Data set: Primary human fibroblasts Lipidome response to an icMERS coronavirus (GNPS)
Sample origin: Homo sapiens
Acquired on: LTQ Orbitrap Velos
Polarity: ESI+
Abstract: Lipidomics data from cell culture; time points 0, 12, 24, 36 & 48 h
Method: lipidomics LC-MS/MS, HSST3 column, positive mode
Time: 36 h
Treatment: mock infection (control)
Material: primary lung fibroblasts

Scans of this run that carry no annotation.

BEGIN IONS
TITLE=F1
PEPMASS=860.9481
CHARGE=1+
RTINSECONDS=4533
184.0727 1
272.2939 1
282.3147 3
296.3303 7
300.3251 28
324.3616 1
328.3566 2
338.3769 2
352.3924 4
356.3877 16
842.9389 5
860.9491 100
END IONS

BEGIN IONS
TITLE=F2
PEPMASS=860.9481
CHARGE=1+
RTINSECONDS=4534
296.3648 10
300.3324 73
301.3134 5
356.4209 63
357.3691 5
843.1182 100
844.0956 30
END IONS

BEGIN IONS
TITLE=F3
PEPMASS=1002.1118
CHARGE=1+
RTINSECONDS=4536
109.1000 18
141.1550 21
171.1180 20
184.0729 100
189.1551 15
193.2207 15
195.2403 19
221.1505 13
401.7514 14
433.3322 17
591.6025 13
740.2851 17
775.7925 14
888.3680 14
904.9318 19
989.1240 15
END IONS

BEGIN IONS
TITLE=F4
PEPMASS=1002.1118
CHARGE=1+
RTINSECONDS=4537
576.7627 10
605.8826 8
777.1458 8
830.3937 8
860.4183 8
871.8470 10
896.7804 8
914.9103 9
917.1111 9
926.7073 8
929.0928 12
929.7406 12
942.8844 13
947.2889 9
967.1058 16
969.9447 9
985.2087 100
986.1459 76
END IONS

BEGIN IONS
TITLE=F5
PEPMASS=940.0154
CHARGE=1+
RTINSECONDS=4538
603.8972 8
631.8805 9
642.7620 7
643.8640 11
645.8908 7
671.9106 7
672.8910 8
687.8912 7
758.0704 10
813.9779 10
856.0754 8
870.1643 11
882.0529 10
884.3252 7
911.1561 8
913.1720 46
922.1434 100
923.1713 11
END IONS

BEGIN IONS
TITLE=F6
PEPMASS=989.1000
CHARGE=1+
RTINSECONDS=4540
928.8826 5
954.0208 2
970.3558 4
971.3198 33
972.1371 100
973.0465 2
989.0953 69
END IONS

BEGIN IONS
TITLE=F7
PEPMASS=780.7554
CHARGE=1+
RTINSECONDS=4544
95.0860 5
100.8859 5
106.8708 5
133.0868 7
146.9828 9
184.0727 100
192.1042 5
202.1127 4
207.0829 5
273.8776 4
283.6876 5
316.7879 5
389.3027 23
569.2045 5
618.3254 5
721.4907 5
726.5826 4
726.7175 5
END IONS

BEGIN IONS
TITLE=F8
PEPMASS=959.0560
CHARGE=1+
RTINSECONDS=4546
646.8552 42
647.8978 20
941.2311 72
942.1903 100
END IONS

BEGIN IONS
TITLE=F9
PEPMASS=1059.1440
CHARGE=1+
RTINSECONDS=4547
91.0941 13
92.9152 21
201.1267 37
235.2335 14
374.1391 15
387.8564 14
550.9747 15
555.0172 16
556.7346 16
602.3864 16
610.0728 17
723.4571 17
818.5536 18
1059.1307 100
END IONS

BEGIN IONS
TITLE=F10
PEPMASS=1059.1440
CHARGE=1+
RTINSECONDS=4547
1041.1255 6
1042.2638 100
END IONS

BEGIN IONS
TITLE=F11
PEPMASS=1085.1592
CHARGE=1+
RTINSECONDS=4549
97.1010 100
106.8777 73
163.8904 45
184.0730 60
186.0726 53
204.7698 46
215.2455 59
265.2588 45
413.3628 47
476.9647 60
498.5892 52
609.0618 47
656.0123 48
769.6147 48
800.5543 49
826.4585 50
854.5560 52
965.7976 66
END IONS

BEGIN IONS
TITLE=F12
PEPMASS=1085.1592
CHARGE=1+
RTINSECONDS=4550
538.6663 2
789.8132 2
832.6792 3
1011.3330 8
1025.3500 3
1027.3267 2
1029.5354 2
1032.2926 16
1049.2109 7
1050.2419 100
1067.1506 40
1068.3040 53
END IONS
